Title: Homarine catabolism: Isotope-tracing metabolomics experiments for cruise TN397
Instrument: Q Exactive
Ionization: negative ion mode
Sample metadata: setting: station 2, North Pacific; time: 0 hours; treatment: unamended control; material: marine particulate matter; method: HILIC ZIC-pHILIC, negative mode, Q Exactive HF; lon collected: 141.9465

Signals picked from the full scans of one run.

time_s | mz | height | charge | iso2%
266 | 123.0303 | 7.1e4 | - | -
266 | 157.0114 | 6.9e4 | - | -
266 | 226.9352 | 6.4e4 | - | -
268 | 61.0174 | 4.8e5 | - | -
268 | 61.9614 | 3.4e5 | - | -
268 | 98.9657 | 3.4e5 | - | -
268 | 61.0029 | 2.3e5 | - | -
268 | 62.0133 | 1.5e5 | - | -
268 | 62.1137 | 9.0e4 | - | -
269 | 61.1153 | 2.9e5 | - | -
269 | 62.0124 | 2.5e5 | - | -
269 | 94.0036 | 1.9e5 | - | -
269 | 209.9487 | 1.8e5 | - | -
269 | 127.0503 | 1.5e5 | - | -
269 | 135.0303 | 1.5e5 | - | -
269 | 140.0457 | 1.4e5 | - | -
269 | 137.0460 | 1.3e5 | - | -
269 | 222.0630 | 1.2e5 | - | -
269 | 79.0290 | 1.2e5 | - | -
269 | 72.9919 | 1.1e5 | - | -
269 | 84.0443 | 1.1e5 | - | -
269 | 150.0300 | 1.1e5 | - | -
269 | 146.0544 | 1.0e5 | - | -
269 | 187.0733 | 9.5e4 | - | -
269 | 137.0710 | 9.4e4 | - | -
269 | 93.0276 | 8.8e4 | - | -
269 | 176.0823 | 7.1e4 | - | -
269 | 199.0468 | 6.5e4 | - | -
269 | 249.9702 | 2.2e5 | - | -
269 | 161.9128 | 8.4e4 | - | -
270 | 146.9651 | 2.8e5 | - | -
270 | 181.9372 | 1.3e5 | - | -
270 | 114.9352 | 1.0e5 | - | -
270 | 273.0765 | 7.9e4 | - | -
271 | 62.9842 | 3.9e5 | - | -
271 | 98.9656 | 2.4e5 | - | -
271 | 95.0603 | 1.2e5 | - | -
271 | 146.0464 | 1.1e5 | - | -
273 | 61.9779 | 2.0e5 | - | -
273 | 61.0359 | 1.3e5 | - | -
